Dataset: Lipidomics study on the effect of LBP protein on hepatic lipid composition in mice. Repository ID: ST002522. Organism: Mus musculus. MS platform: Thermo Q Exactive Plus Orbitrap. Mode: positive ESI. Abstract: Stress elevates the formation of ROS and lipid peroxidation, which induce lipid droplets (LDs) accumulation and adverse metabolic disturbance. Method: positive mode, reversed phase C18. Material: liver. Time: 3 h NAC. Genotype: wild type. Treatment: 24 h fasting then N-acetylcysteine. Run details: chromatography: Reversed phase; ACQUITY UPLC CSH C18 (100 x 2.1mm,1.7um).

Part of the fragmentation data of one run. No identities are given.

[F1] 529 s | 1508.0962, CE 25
Main peaks: 184.0730. Other peaks: 86.0968 / 124.9996 / 185.0764 / 758.5686 / 759.5718.

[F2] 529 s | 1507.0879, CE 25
Main peaks: 184.0729 / 758.5679. Other peaks: 86.0967 / 124.9995 / 759.5710.

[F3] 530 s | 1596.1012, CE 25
Main peaks: 184.0729. Other peaks: 86.0967 / 124.9997 / 185.0764 / 186.0774 / 758.5680 / 759.5703 / 760.5743 / 806.5681.

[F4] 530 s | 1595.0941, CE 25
Main peaks: 184.0729. Other peaks: 86.0968 / 124.9997 / 185.0764 / 186.0771 / 758.5682 / 759.5714.

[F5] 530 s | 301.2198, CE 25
Main peaks: 76.3358 / 87.6636 / 99.3225 / 101.9042 / 279.8431 / 301.2232.

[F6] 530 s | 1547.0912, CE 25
Main peaks: 184.0729. Other peaks: 86.0968 / 185.0764 / 186.0772 / 198.0881 / 502.3306 / 758.5671 / 759.5710 / 760.5746 / 761.5729 / 782.5628 / 783.5764 / 786.5863 / 787.5880.

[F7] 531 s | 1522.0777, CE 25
Main peaks: 184.0729 / 758.5676. Other peaks: 86.0968 / 124.9996 / 185.0760 / 186.0771.

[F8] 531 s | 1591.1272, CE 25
Main peaks: 184.0729. Other peaks: 86.0968 / 124.9995 / 185.0763 / 198.0887 / 758.5686 / 759.5715 / 782.5641 / 783.5766 / 808.5809 / 809.5858 / 832.5834 / 833.5868 / 1591.1477.

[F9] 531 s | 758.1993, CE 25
Main peaks: 184.0729. Other peaks: 86.0968 / 124.9997.

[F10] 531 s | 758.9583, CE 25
Main peaks: 184.0729. Other peaks: 86.0967 / 124.9997.

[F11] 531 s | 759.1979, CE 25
Main peaks: 184.0729. Other peaks: 86.0968 / 124.9997 / 185.0763.

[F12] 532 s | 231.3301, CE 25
Main peaks: 110.9388 / 120.9383 / 168.0483 / 175.1136.

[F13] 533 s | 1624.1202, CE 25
Main peaks: 184.0729. Other peaks: 86.0968 / 124.9994 / 185.0766 / 627.5379 / 790.5672 / 808.5837 / 816.5905 / 834.6001.

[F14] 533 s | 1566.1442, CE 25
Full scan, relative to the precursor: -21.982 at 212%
Main peaks: 184.0727. Other peaks: 86.0968 / 104.1071 / 124.9996 / 198.0885 / 758.5678 / 782.5678 / 784.5837 / 808.5826 / 1566.1458.

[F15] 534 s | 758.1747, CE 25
Main peaks: 184.0729. Other peaks: 86.0968 / 124.9996.

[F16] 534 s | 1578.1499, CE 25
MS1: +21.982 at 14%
Main peaks: 184.0729. Other peaks: 86.0968 / 124.9997 / 185.0762 / 198.0887 / 758.5683 / 759.5715 / 820.5836 / 821.5870.

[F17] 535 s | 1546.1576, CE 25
Main peaks: 184.0730. Other peaks: 86.0968 / 185.0763 / 186.0773 / 623.5006 / 758.5685 / 759.5714 / 760.5748 / 761.5775 / 785.5873 / 786.5907 / 787.5932 / 806.5657 / 1546.1586.

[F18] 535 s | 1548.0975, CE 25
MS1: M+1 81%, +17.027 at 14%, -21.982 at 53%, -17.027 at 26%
Main peaks: 184.0728. Other peaks: 86.0968 / 124.9996 / 758.5677 / 784.5837 / 790.5730 / 808.5825.

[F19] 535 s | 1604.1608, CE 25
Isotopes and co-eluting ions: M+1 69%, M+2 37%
Main peaks: 184.0729. Other peaks: 86.0968 / 104.1071 / 124.9997 / 198.0886 / 784.5837 / 820.5834 / 1604.1599.

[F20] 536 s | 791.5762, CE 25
Main peaks: 184.0730 / 650.5214. Other peaks: 79.0547 / 81.0703 / 86.0968 / 91.0546 / 93.0702 / 95.0858 / 124.9997 / 131.0853 / 185.0763 / 339.2898 / 649.5188 / 791.5772.

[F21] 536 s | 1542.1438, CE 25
Main peaks: 184.0727. Other peaks: 86.0968 / 104.1071 / 124.9996 / 198.0886 / 758.5673 / 784.5830 / 1542.1451.

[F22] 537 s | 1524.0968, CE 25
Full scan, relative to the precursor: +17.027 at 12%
Main peaks: 184.0728 / 784.5831. Other peaks: 86.0968 / 124.9996 / 758.5673.

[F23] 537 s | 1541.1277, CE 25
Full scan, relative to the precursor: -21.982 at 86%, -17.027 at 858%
Main peaks: 184.0729. Other peaks: 86.0968 / 124.9996 / 185.0762 / 198.0885 / 758.5671 / 759.5718 / 782.5680 / 783.5717 / 784.5839 / 1541.1345.

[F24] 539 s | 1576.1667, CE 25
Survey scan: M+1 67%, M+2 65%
Main peaks: 184.0728. Other peaks: 86.0968 / 104.1071 / 124.9996 / 185.0761 / 198.0886 / 313.2726 / 599.5023 / 651.5324 / 784.5838 / 785.5882 / 792.5880 / 1576.1648.

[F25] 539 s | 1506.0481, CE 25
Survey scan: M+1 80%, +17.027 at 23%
Main peaks: 313.2729 / 599.5020 / 625.5176. Other peaks: 81.0703 / 91.0545 / 95.0858 / 119.0855 / 133.1010 / 184.0730 / 203.1791 / 239.2369 / 330.2783 / 339.2885 / 624.5067.

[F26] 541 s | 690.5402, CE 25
Main peaks: 184.0729 / 549.4864. Other peaks: 81.0703 / 83.0859 / 86.0967 / 95.0859 / 109.1014 / 121.1011 / 124.9997 / 135.1165 / 237.2211 / 239.2377 / 690.5417.

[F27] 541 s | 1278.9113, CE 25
Main peaks: 102.1279. Other peaks: 85.1015.

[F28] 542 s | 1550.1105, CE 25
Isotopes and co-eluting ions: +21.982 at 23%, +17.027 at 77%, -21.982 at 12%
Main peaks: 184.0728. Other peaks: 86.0968 / 124.9996 / 185.0761 / 758.5675 / 784.5833 / 792.5875.

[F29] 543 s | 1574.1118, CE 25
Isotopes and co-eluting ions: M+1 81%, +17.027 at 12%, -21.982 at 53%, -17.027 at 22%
Main peaks: 184.0728 / 808.5827. Other peaks: 86.0968 / 124.9996.

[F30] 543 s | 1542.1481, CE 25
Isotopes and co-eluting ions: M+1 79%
Main peaks: 184.0728. Other peaks: 86.0968 / 124.9996 / 198.0886 / 339.2882 / 625.5181 / 626.5216 / 758.5677 / 784.5833 / 1542.1442.

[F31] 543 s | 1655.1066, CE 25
Main peaks: 339.2883 / 625.5176. Other peaks: 81.0703 / 91.0545 / 95.0857 / 109.1012 / 119.0855 / 121.1012 / 184.0729 / 203.1790 / 265.2519 / 269.2254 / 330.2784 / 766.5375.

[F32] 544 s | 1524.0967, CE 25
Main peaks: 184.0729 / 758.5677. Other peaks: 86.0968 / 124.9996 / 784.5837.

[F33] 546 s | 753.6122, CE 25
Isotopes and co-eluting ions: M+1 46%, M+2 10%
Main peaks: 184.0729. Other peaks: 86.0968 / 124.9997 / 753.6119.

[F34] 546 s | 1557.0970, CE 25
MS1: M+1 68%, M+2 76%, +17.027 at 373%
Main peaks: 184.0729. Other peaks: 86.0968 / 124.9997 / 184.1118 / 185.0762 / 339.2890 / 625.5179 / 626.5211 / 649.5177 / 650.5217 / 808.5833 / 809.5864.

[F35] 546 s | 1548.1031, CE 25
Main peaks: 184.0728. Other peaks: 86.0967 / 124.9996 / 758.5662 / 766.5725 / 782.5680 / 784.5837 / 808.5829.

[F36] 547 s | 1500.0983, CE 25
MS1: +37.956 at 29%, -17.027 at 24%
Main peaks: 184.0728 / 784.5831. Other peaks: 86.0968 / 124.9996 / 385.2725 / 386.2760 / 387.2789.

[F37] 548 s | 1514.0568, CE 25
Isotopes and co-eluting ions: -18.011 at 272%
Main peaks: 184.0729 / 385.2725 / 625.5176 / 766.5723. Other peaks: 81.0702 / 86.0967 / 95.0859 / 119.0854 / 121.1011 / 279.2673 / 339.2883 / 364.2600 / 607.5078 / 748.5265.

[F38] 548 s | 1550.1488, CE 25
Main peaks: 184.0728. Other peaks: 86.0968 / 124.9997 / 198.0885 / 766.5731 / 784.5833 / 834.6000 / 1550.1511.

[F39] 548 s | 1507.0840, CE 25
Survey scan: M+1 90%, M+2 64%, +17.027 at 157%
Main peaks: 184.0728. Other peaks: 86.0967 / 124.9998 / 185.0762 / 575.5023 / 576.5047 / 649.5175 / 650.5209 / 758.5677 / 759.5710.

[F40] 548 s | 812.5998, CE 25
Main peaks: 184.0729 / 185.0764 / 341.3040 / 627.5337. Other peaks: 81.0704 / 86.0968 / 91.0545 / 95.0857 / 109.1011 / 119.0856 / 124.9995 / 186.0773 / 203.1790 / 812.6065.

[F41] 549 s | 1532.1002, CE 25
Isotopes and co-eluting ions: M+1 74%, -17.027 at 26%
Main peaks: 184.0728 / 784.5831. Other peaks: 86.0968 / 124.9996 / 766.5728.

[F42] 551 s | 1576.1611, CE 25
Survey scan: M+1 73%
Main peaks: 184.0728. Other peaks: 86.0968 / 124.9996 / 185.0763 / 198.0886 / 766.5716 / 784.5832 / 792.5881 / 810.5969 / 834.5987 / 1576.1632.

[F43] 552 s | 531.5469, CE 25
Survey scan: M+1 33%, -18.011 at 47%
Main peaks: 271.3116. Other peaks: 242.2470 / 259.3116 / 289.3221 / 483.5230 / 495.5232 / 513.5356.

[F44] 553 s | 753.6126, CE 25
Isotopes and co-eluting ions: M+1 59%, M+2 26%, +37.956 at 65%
Main peaks: 184.0727. Other peaks: 86.0968 / 124.9995 / 753.6109.

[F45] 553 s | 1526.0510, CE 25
Main peaks: 184.0729 / 385.2725 / 637.5174. Other peaks: 81.0703 / 86.0967 / 91.0545 / 93.0701 / 95.0857 / 185.0764 / 364.2600 / 386.2759 / 607.5074 / 784.5829 / 810.5977.

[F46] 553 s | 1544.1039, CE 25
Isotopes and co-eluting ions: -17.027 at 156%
Main peaks: 184.0728. Other peaks: 86.0968 / 124.9996 / 185.0762 / 339.2887 / 625.5178 / 626.5211 / 637.5179 / 638.5211 / 796.5848 / 797.5867.

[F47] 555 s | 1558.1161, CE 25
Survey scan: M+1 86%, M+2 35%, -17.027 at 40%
Main peaks: 184.0729. Other peaks: 86.0968 / 124.9997 / 185.0761 / 638.5226 / 784.5834 / 810.5989.

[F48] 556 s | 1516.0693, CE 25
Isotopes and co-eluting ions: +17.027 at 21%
Main peaks: 385.2725 / 390.2754 / 601.5174. Other peaks: 79.0547 / 81.0703 / 93.0701 / 95.0858 / 109.1012 / 121.1011 / 184.0729 / 265.2520 / 292.2988 / 633.5232 / 774.5425.

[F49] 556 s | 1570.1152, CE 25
Main peaks: 184.0729. Other peaks: 86.0967 / 124.9997 / 185.0762 / 655.5046 / 753.4830 / 785.5847 / 796.5854 / 822.5999.

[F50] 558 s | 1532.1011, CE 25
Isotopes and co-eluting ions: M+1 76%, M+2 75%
Main peaks: 184.0729. Other peaks: 86.0968 / 124.9995 / 184.1118 / 185.0763 / 601.5181 / 602.5231 / 625.5182 / 649.5176 / 731.4954 / 758.5678 / 784.5825 / 790.5687.

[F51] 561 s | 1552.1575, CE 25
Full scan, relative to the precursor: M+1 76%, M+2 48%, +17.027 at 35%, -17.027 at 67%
Main peaks: 184.0728. Other peaks: 86.0967 / 124.9996 / 185.0760 / 198.0882 / 385.2726 / 637.5187 / 742.5732 / 758.5710 / 768.5871 / 784.5848 / 794.6045 / 810.6007 / 1552.1583.

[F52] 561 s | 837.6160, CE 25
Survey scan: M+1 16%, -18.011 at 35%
Main peaks: 184.0728 / 652.5364. Other peaks: 81.0702 / 86.0967 / 95.0857 / 124.9995 / 185.0762 / 186.0771 / 341.3037 / 651.5311 / 837.6149.

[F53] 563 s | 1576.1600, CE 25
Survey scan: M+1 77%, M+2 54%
Main peaks: 184.0729. Other peaks: 86.0968 / 124.9998 / 198.0884 / 742.5731 / 810.6080 / 834.5994 / 1576.1624.

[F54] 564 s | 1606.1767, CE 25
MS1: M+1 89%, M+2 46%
Main peaks: 184.0728. Other peaks: 86.0968 / 104.1071 / 124.9996 / 198.0886 / 772.5833 / 834.5988 / 1606.1766.

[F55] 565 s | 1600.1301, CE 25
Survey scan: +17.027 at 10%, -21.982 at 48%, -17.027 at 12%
Main peaks: 184.0728. Other peaks: 86.0968 / 124.9997 / 185.0760 / 834.5989 / 835.6020.

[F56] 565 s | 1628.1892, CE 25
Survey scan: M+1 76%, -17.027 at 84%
Main peaks: 184.0729. Other peaks: 86.0968 / 104.1071 / 124.9996 / 185.0764 / 198.0888 / 794.6035 / 834.5996 / 835.6026 / 836.6038 / 1628.1935.

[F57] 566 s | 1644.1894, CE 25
Main peaks: 184.0728. Other peaks: 86.0968 / 124.9997 / 198.0885 / 810.5988 / 834.5988 / 1644.1919.

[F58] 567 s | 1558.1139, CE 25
Main peaks: 184.0729 / 834.5992. Other peaks: 86.0968 / 124.9997.

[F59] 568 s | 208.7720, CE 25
Main peaks: 94.9424 / 152.7876 / 205.2638.

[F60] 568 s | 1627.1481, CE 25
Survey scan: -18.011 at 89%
Main peaks: 184.0730. Other peaks: 86.0968 / 124.9997 / 184.1118 / 185.0763 / 834.5996 / 835.6028.

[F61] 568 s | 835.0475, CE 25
Main peaks: 184.0730. Other peaks: 86.0968 / 124.9997.

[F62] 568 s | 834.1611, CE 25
Main peaks: 184.0730. Other peaks: 86.0968 / 124.9997.

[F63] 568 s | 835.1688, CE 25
Main peaks: 184.0730. Other peaks: 86.0969 / 124.9998 / 185.0758.

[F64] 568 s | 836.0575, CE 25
Main peaks: 184.0730. Other peaks: 86.0968 / 124.9998 / 185.0764.

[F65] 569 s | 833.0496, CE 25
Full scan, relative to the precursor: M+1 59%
Main peaks: 184.0730. Other peaks: 86.0967 / 124.9997 / 146.9813 / 185.0763 / 649.5168 / 650.5203 / 773.5014 / 774.5110.

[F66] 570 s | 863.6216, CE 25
Main peaks: 184.0729 / 185.0763. Other peaks: 86.0968 / 87.1000 / 124.9997 / 186.0773 / 187.0807 / 603.5313 / 863.6251.

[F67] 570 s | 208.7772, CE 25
Main peaks: 75.0516 / 78.5328 / 168.0428.

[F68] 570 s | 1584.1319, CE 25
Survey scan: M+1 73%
Main peaks: 184.0728 / 834.5984. Other peaks: 86.0967 / 124.9996 / 651.5333.

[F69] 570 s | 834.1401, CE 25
Main peaks: 184.0729. Other peaks: 86.0968 / 124.9996.

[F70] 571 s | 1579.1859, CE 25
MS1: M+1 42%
Main peaks: 184.0728. Other peaks: 86.0968 / 104.1071 / 124.9997 / 185.0762 / 198.0885 / 744.5883 / 745.5917 / 834.5993 / 835.6022 / 1579.1842.

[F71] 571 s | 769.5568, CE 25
Main peaks: 184.0728 / 628.5362. Other peaks: 81.0702 / 83.0860 / 86.0967 / 93.0701 / 95.0857 / 109.1013 / 121.1012 / 135.1166 / 163.1476 / 185.0763 / 265.2520 / 627.5336.

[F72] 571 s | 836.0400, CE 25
Main peaks: 184.0728. Other peaks: 86.0968 / 124.9996 / 185.0763.

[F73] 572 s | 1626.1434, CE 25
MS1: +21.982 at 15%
Main peaks: 184.0728 / 834.5986. Other peaks: 86.0968 / 124.9996 / 792.5876.

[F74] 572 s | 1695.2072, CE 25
Main peaks: 184.0729. Other peaks: 86.0967 / 104.1072 / 124.9996 / 185.0762 / 198.0887 / 550.3250 / 834.5997 / 835.6024 / 860.6142 / 861.6180 / 1695.2053.

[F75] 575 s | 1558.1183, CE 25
Main peaks: 184.0729. Other peaks: 86.0968 / 124.9996 / 184.1121 / 185.0763 / 834.5991 / 835.6024.

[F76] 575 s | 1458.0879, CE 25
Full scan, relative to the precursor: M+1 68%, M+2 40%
Main peaks: 184.0729 / 734.5678. Other peaks: 86.0968 / 124.9995.

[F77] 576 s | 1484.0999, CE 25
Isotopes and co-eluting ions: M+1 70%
Main peaks: 184.0728 / 734.5676. Other peaks: 86.0968 / 124.9996.

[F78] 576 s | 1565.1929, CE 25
Main peaks: 184.0729. Other peaks: 86.0968 / 104.1072 / 124.9997 / 198.0886 / 731.6053 / 834.5994 / 1017.6669 / 1565.1990.

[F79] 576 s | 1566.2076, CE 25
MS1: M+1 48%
Main peaks: 184.0729. Other peaks: 86.0968 / 104.1071 / 124.9997 / 185.0761 / 198.0886 / 731.6052 / 732.6091 / 834.5992 / 835.6026 / 1566.1974.

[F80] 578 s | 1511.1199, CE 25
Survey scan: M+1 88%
Main peaks: 184.0728. Other peaks: 86.0968 / 124.9996 / 185.0762 / 734.5680 / 735.5711 / 760.5836 / 761.5867.

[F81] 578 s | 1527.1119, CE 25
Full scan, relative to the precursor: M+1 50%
Main peaks: 184.0729. Other peaks: 86.0968 / 124.9997 / 185.0763 / 387.2882 / 388.2902 / 734.5681 / 735.5713 / 760.5845 / 761.5894 / 792.5905 / 793.5929.

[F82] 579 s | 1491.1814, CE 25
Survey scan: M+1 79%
Main peaks: 184.0728. Other peaks: 86.0968 / 104.1071 / 124.9996 / 198.0887 / 731.6047 / 760.5831 / 943.6483 / 1491.1820.

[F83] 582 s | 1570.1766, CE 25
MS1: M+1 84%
Main peaks: 184.0728. Other peaks: 86.0968 / 104.1071 / 124.9996 / 185.0760 / 198.0885 / 760.5832 / 810.5987 / 1570.1744.

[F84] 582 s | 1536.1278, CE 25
Main peaks: 184.0729 / 760.5837. Other peaks: 86.0968 / 124.9996 / 185.0761 / 301.2212.

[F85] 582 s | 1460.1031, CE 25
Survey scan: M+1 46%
Main peaks: 184.0728 / 760.5831. Other peaks: 86.0968 / 124.9996.

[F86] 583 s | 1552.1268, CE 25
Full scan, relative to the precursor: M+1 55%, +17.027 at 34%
Main peaks: 184.0728 / 760.5831. Other peaks: 86.0968 / 124.9997.

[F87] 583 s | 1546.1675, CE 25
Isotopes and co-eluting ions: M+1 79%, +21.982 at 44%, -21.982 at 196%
Main peaks: 184.0729. Other peaks: 86.0968 / 104.1071 / 124.9997 / 185.0761 / 198.0885 / 760.5836 / 786.5991 / 1546.1754.

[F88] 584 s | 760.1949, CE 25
Main peaks: 184.0728. Other peaks: 86.0967 / 124.9997.

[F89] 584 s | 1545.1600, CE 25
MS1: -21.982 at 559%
Main peaks: 184.0728. Other peaks: 86.0967 / 124.9996 / 185.0761 / 198.0885 / 611.5383 / 612.5423 / 651.5330 / 652.5369 / 734.5676 / 735.5710 / 810.5989 / 811.6013 / 1545.1619.

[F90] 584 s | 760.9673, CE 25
Main peaks: 184.0729. Other peaks: 86.0968 / 124.9997.

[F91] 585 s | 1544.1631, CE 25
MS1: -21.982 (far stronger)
Main peaks: 184.0728. Other peaks: 86.0968 / 124.9995 / 198.0885 / 611.5388 / 651.5334 / 652.5365 / 734.5679 / 810.5985 / 1544.1591.
